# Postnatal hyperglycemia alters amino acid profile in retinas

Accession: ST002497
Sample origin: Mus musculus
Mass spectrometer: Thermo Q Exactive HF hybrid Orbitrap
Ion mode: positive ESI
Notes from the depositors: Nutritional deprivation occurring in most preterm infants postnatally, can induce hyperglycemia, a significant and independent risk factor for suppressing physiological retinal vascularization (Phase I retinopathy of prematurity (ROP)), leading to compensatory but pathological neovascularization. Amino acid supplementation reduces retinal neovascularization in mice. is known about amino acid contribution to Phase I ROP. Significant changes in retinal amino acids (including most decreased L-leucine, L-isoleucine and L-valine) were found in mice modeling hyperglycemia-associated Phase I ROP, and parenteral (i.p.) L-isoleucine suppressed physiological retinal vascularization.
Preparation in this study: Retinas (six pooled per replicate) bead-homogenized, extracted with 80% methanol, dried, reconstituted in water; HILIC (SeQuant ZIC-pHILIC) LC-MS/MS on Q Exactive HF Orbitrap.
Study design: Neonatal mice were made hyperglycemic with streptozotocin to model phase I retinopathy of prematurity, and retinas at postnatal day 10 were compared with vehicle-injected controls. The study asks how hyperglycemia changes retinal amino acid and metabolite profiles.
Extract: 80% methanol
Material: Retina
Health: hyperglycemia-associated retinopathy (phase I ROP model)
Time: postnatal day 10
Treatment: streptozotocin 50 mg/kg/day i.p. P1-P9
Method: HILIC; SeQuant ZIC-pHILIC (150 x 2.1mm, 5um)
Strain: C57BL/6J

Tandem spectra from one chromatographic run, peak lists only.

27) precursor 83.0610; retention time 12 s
strong (>30%): 83.0612
medium (5-30%): 57.5293 59.1832 69.3752 70.2939 75.5578 78.2371 81.0063

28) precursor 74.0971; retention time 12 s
strong (>30%): 74.0972
weak (<5%): 56.0502 57.0455 57.0707

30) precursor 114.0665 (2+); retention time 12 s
strong (>30%): 114.0666
medium (5-30%): 79.0549 86.0719
weak (<5%): 51.2924 69.0705 82.3185 96.0811

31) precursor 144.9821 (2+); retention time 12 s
strong (>30%): 62.9298 121.9665 144.9823
weak (<5%): 51.2917 63.5972 88.3589 94.3409 98.2688 110.2264 110.2986

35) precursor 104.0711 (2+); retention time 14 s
strong (>30%): 86.0607 87.0447
medium (5-30%): 57.0342 58.0660 62.6582 66.7423 69.0343 104.0708 115.4121

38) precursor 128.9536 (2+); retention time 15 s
strong (>30%): 62.9825 128.9538
medium (5-30%): 54.2051 57.4288 61.9747 65.2698 94.8726 100.5344 111.0554 115.4068

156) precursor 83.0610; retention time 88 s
strong (>30%): 50.9432 83.0611
medium (5-30%): 59.1765 68.7449

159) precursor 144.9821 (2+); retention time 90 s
strong (>30%): 62.9298 121.9665
medium (5-30%): 144.9823
weak (<5%): 74.2249 103.9561 118.1821

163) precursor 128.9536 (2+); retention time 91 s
strong (>30%): 128.9538
medium (5-30%): 62.9826
weak (<5%): 63.9484 98.6276 114.3228 143.6507

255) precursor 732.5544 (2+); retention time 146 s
strong (>30%): 86.0971 184.0733 732.5546
medium (5-30%): 60.0816 71.0737 98.9847 125.0000
weak (<5%): 104.1075 212.2716

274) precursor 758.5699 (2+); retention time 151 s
strong (>30%): 184.0734 758.5703
medium (5-30%): 60.0816 71.0737 86.0971 98.9847 125.0001
weak (<5%): 104.1076

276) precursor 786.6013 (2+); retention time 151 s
strong (>30%): 184.0734 786.6014
medium (5-30%): 60.0815 71.0737 86.0971 98.9848 125.0001 212.4477
weak (<5%): 104.1075

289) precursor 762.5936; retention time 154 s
strong (>30%): 184.0734 762.5970
medium (5-30%): 60.0816 71.0737 86.0971 98.9848 125.0001 185.0770 186.0778
weak (<5%): 212.2550

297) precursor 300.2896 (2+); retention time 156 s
strong (>30%): 62.0608 300.2900
medium (5-30%): 57.0707 193.1389 212.1607 283.2635
weak (<5%): 71.0864 81.0703 102.0916 282.2799

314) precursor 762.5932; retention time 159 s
strong (>30%): 184.0734 762.5972
medium (5-30%): 60.0816 71.0737 86.0971 98.9847 125.0001 185.0770
weak (<5%): 87.1003 186.0782

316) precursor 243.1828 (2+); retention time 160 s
strong (>30%): 102.0919 193.1388 243.1834 302.1965
medium (5-30%): 62.0609 81.0706 84.0814 123.1170 214.6005 345.2415

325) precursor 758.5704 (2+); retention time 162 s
strong (>30%): 184.0735 758.5703
medium (5-30%): 71.0737 86.0971 98.9848 125.0001
weak (<5%): 60.0816 104.1074

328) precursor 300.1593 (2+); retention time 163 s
strong (>30%): 62.0608 213.0910 300.1591
medium (5-30%): 57.0707 88.0764 91.0549 119.0495 193.1385 213.4298 283.2634

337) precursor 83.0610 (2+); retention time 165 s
strong (>30%): 55.0552 56.5494 83.0610 103.2494
medium (5-30%): 51.2923 68.3058 68.8527

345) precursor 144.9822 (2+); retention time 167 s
strong (>30%): 62.9299 121.9665
medium (5-30%): 88.3589 136.1344 144.9824
weak (<5%): 52.5815 117.2618

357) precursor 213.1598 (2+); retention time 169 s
strong (>30%): 88.0764 213.1600
medium (5-30%): 55.0551 70.0659 131.0818 215.4660
weak (<5%): 70.0295 83.0864 114.0555

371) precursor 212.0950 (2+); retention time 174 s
strong (>30%): 212.0952
medium (5-30%): 58.0660
weak (<5%): 59.0499 72.0815 88.0764 90.0920 123.0114 168.0692 215.4796 215.5048

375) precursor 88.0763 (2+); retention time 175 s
strong (>30%): 70.0659 88.0764
medium (5-30%): 72.9988
weak (<5%): 68.2152 68.4794 69.8648 78.2977 86.4503

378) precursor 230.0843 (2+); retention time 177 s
strong (>30%): 88.0764 121.0889 230.0847
medium (5-30%): 89.0796 106.0657 120.0811 130.0324 131.0359 134.0966 148.1121

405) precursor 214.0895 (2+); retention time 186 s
strong (>30%): 88.0764 89.0796 121.0889 134.0967 214.0897
medium (5-30%): 55.0550 56.0584 70.0658 71.0691 106.0657

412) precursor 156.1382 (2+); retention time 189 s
strong (>30%): 58.0659
medium (5-30%): 83.0499 156.1384
weak (<5%): 55.0550

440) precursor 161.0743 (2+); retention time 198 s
strong (>30%): 88.0764 130.0324
medium (5-30%): 70.0659 72.0452 74.0066 86.0066 100.0762 161.0745
weak (<5%): 72.0814 114.5539

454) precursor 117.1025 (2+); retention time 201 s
strong (>30%): 72.0452 74.0972 100.0762
medium (5-30%): 117.1027
weak (<5%): 54.7412 69.8115 74.2476 82.2069 92.2445 94.6984

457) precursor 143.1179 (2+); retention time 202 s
strong (>30%): 55.0550 61.0404 143.1180
medium (5-30%): 83.0863
weak (<5%): 62.5399 82.5483 96.6542

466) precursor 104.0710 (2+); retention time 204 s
strong (>30%): 57.0343 58.0662 60.0816 86.0606
medium (5-30%): 73.6753 113.7876

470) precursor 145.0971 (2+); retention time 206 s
strong (>30%): 88.0764 121.9665
medium (5-30%): 62.9298 70.0657
weak (<5%): 53.6218 71.1313 73.0116 80.9516 145.0978 161.9874

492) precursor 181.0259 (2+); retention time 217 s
strong (>30%): 181.0262
medium (5-30%): 55.0551 83.0498 98.9847
weak (<5%): 65.0393 71.0498 115.4053 151.0153 157.0867 199.0364

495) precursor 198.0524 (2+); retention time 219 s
strong (>30%): 181.0261
medium (5-30%): 215.9733 215.9986
weak (<5%): 55.0550 63.6765 83.0498 98.9845 175.2562 186.9322 198.0546

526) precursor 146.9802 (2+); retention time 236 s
strong (>30%): 64.9281 123.9647
medium (5-30%): 146.9806
weak (<5%): 53.2210 90.2924 108.4989 121.2147 133.8471 163.1053

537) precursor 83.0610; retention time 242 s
strong (>30%): 50.2303 64.2854 83.0611

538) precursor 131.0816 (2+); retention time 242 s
strong (>30%): 88.0764
medium (5-30%): 70.0658 131.0814
weak (<5%): 50.4707 56.5486 70.0292 114.0552 115.4036

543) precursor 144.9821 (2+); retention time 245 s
strong (>30%): 62.9298 121.9665
medium (5-30%): 144.9823
weak (<5%): 103.9558

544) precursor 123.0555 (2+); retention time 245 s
strong (>30%): 80.0502 123.0556
medium (5-30%): 96.0450
weak (<5%): 53.0394 78.0345 106.0292

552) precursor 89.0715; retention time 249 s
strong (>30%): 72.0452
medium (5-30%): 89.0716

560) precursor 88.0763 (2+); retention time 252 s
strong (>30%): 70.0660 88.0764
weak (<5%): 50.3233 57.5056 68.0503 79.2263 100.5290

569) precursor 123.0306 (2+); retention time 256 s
strong (>30%): 80.0502
medium (5-30%): 78.0346 96.0450 106.0293
weak (<5%): 53.0394

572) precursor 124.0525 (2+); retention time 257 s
strong (>30%): 81.0535
medium (5-30%): 79.0379 80.0502 96.0450 97.0483 107.0327
weak (<5%): 54.0428 78.0346

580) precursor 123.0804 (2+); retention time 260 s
strong (>30%): 80.0502
medium (5-30%): 78.0346 96.0450
weak (<5%): 53.0394 106.0294

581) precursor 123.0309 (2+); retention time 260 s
strong (>30%): 80.0501
medium (5-30%): 78.0346 96.0450 106.0292
weak (<5%): 53.0394

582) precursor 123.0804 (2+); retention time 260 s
strong (>30%): 80.0502
medium (5-30%): 78.0346 96.0450
weak (<5%): 53.0395 106.0292

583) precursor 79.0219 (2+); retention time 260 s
strong (>30%): 63.9985 79.0220
medium (5-30%): 61.0114 62.0192
weak (<5%): 62.9906

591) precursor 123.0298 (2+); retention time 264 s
strong (>30%): 80.0502
medium (5-30%): 78.0346 96.0450 106.0292
weak (<5%): 53.0394

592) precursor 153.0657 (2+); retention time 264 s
strong (>30%): 92.0502 153.0659
medium (5-30%): 53.0394 78.2674 80.0502 88.3559 88.8081 95.0129 108.0448 136.0394

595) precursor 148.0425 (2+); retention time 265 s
strong (>30%): 58.9958 85.0112 102.0376 131.0162
medium (5-30%): 61.9793 76.0223 86.9904 115.4022 148.0419 157.0728

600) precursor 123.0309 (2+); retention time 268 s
strong (>30%): 80.0501
medium (5-30%): 78.0345 96.0449 106.0291
weak (<5%): 53.0394

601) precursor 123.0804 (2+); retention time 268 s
strong (>30%): 80.0502
medium (5-30%): 78.0345 96.0450
weak (<5%): 53.0394 106.0292

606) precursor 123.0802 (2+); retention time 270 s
strong (>30%): 80.0502
medium (5-30%): 78.0345 96.0450
weak (<5%): 53.0394 106.0292

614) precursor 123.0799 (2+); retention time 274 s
strong (>30%): 80.0502
medium (5-30%): 78.0345 96.0450
weak (<5%): 53.0394 106.0293

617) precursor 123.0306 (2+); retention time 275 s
strong (>30%): 80.0502
medium (5-30%): 78.0346 96.0450
weak (<5%): 53.0394 106.0293

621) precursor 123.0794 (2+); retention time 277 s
strong (>30%): 80.0501
medium (5-30%): 78.0346 96.0450
weak (<5%): 53.0394 106.0293

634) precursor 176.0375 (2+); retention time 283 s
strong (>30%): 58.9958 84.0451 130.0324 176.0378
medium (5-30%): 86.0067 86.9906 105.0015 112.0222 148.0427 158.0269

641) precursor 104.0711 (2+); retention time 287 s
strong (>30%): 62.0608 86.0608
medium (5-30%): 57.6216 72.8463 75.6123 76.8331 90.3798 104.0709

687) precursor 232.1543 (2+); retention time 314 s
strong (>30%): 85.0291 232.1546
medium (5-30%): 60.0816 173.0810 215.5840
weak (<5%): 57.0342 71.0499

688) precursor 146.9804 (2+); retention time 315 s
strong (>30%): 64.9280 123.9647
medium (5-30%): 146.9804 162.1535
weak (<5%): 53.3651 54.2546 63.6017

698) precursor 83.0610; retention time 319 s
strong (>30%): 83.0611
medium (5-30%): 60.8695 63.4329

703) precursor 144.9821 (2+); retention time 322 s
strong (>30%): 62.9298 121.9665
medium (5-30%): 144.9819
weak (<5%): 103.9565

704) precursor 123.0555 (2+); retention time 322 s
strong (>30%): 80.0502 123.0556
medium (5-30%): 96.0449
weak (<5%): 53.0392 78.0344 100.5320 102.3113 106.0291 133.8461

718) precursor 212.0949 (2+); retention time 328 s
strong (>30%): 212.0951
medium (5-30%): 58.0659 72.0815
weak (<5%): 59.0500 88.0764 90.0920 123.0114 168.0691 215.4935

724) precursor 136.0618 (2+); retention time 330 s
strong (>30%): 136.0619
medium (5-30%): 119.0356
weak (<5%): 52.2918 52.5096 52.7669 68.1218 78.1622 91.0548 92.0249 94.0404

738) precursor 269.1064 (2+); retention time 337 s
strong (>30%): 136.0619 137.0663 269.1067
weak (<5%): 57.0343 119.0355 120.0395

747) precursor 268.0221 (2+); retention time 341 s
strong (>30%): 136.0618
weak (<5%): 119.0355

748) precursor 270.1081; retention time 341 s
strong (>30%): 136.0619 137.0664 270.1089
medium (5-30%): 138.0691
weak (<5%): 119.0356 138.0611

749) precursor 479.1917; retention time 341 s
strong (>30%): 212.0952
medium (5-30%): 216.1682
weak (<5%): 58.0660 72.0816 123.0113 479.1927

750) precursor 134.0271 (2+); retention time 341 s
strong (>30%): 88.0222
medium (5-30%): 58.9958 134.0273
weak (<5%): 61.0114

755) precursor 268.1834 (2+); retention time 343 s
strong (>30%): 136.0618
weak (<5%): 119.0355

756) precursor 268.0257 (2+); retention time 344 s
strong (>30%): 136.0618
weak (<5%): 119.0355

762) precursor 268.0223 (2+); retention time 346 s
strong (>30%): 136.0617
weak (<5%): 119.0354

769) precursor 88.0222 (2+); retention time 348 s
strong (>30%): 58.9958 88.0222
medium (5-30%): 61.0115
weak (<5%): 57.9879 70.0658 78.7976 99.2657 104.1977

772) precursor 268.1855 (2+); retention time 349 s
strong (>30%): 136.0619
weak (<5%): 119.0356

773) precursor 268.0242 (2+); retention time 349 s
strong (>30%): 136.0618
weak (<5%): 119.0356

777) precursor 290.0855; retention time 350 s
strong (>30%): 213.6121 290.0863
weak (<5%): 55.7017 70.4662 91.7221 115.4122 146.4146 158.0437 236.4799 276.5433

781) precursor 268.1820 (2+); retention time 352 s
strong (>30%): 136.0619
weak (<5%): 119.0356

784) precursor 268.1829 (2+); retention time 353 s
strong (>30%): 136.0618
weak (<5%): 119.0355

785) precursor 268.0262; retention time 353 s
strong (>30%): 136.0619
weak (<5%): 119.0356

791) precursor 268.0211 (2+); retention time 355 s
strong (>30%): 136.0618
weak (<5%): 119.0355

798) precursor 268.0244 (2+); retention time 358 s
strong (>30%): 136.0618
weak (<5%): 119.0356

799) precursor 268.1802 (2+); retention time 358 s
strong (>30%): 136.0619
weak (<5%): 119.0356

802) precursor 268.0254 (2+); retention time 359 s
strong (>30%): 136.0618
weak (<5%): 119.0356

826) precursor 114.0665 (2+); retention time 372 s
strong (>30%): 114.0666
medium (5-30%): 86.0719
weak (<5%): 69.0708 87.9458 124.6164

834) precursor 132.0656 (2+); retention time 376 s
strong (>30%): 90.0556
medium (5-30%): 56.8085 58.9832 66.6785 86.0610 88.1366 88.3562 92.2075 113.4542 148.1941

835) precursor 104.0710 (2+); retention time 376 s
strong (>30%): 57.0343 60.8295 64.0711 83.8177 86.0606 104.0714

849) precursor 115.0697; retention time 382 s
strong (>30%): 115.0704
medium (5-30%): 87.0750
weak (<5%): 86.0722 87.0696

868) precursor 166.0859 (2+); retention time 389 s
strong (>30%): 120.0810
medium (5-30%): 103.0547 124.0508 149.0461
weak (<5%): 69.0454 79.0550 93.0706 107.0244 131.0494 142.0613

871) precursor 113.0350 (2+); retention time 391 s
strong (>30%): 70.0295 96.0086 113.0350
weak (<5%): 68.0137 78.0867 86.7558 95.0246 126.3916

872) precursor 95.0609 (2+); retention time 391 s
strong (>30%): 68.0502 95.0609
medium (5-30%): 54.0346
weak (<5%): 52.2569 57.5038 61.4576 63.5121 66.2450 91.6145

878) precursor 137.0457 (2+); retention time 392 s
strong (>30%): 137.0459
medium (5-30%): 94.0405 110.0353 119.0357
weak (<5%): 55.0300 59.8071 67.0297 82.0407 92.0249 155.2803

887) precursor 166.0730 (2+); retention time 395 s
strong (>30%): 120.0811
medium (5-30%): 103.0547 166.0723
weak (<5%): 93.0706 131.0494

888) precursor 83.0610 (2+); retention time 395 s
strong (>30%): 56.5494 62.3025 69.8415 83.0611 87.3383 100.5312

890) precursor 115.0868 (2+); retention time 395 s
strong (>30%): 70.0659
medium (5-30%): 115.0870
weak (<5%): 87.0752 97.0765

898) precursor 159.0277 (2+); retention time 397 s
strong (>30%): 85.0291 159.0279
medium (5-30%): 70.0658 100.5280

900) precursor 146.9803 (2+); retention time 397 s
strong (>30%): 64.9281 123.9646
medium (5-30%): 53.5103 69.8132 88.3585 115.4022 146.9804 163.5423
weak (<5%): 66.4813

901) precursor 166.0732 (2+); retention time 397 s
strong (>30%): 120.0810
medium (5-30%): 103.0547
weak (<5%): 79.0550 91.0548 93.0705 131.0493 166.0721

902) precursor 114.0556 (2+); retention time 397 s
strong (>30%): 72.0451 86.0720
medium (5-30%): 55.0186 60.0452 104.0823
weak (<5%): 133.8374

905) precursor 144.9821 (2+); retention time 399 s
strong (>30%): 62.9299 121.9665
medium (5-30%): 144.9823
weak (<5%): 78.2676 102.9520 157.0779

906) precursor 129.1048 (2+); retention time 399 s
strong (>30%): 111.0816 129.1049
medium (5-30%): 100.0939
weak (<5%): 57.0528 83.0596 83.3767 93.8221 98.0782 101.0697 115.4087
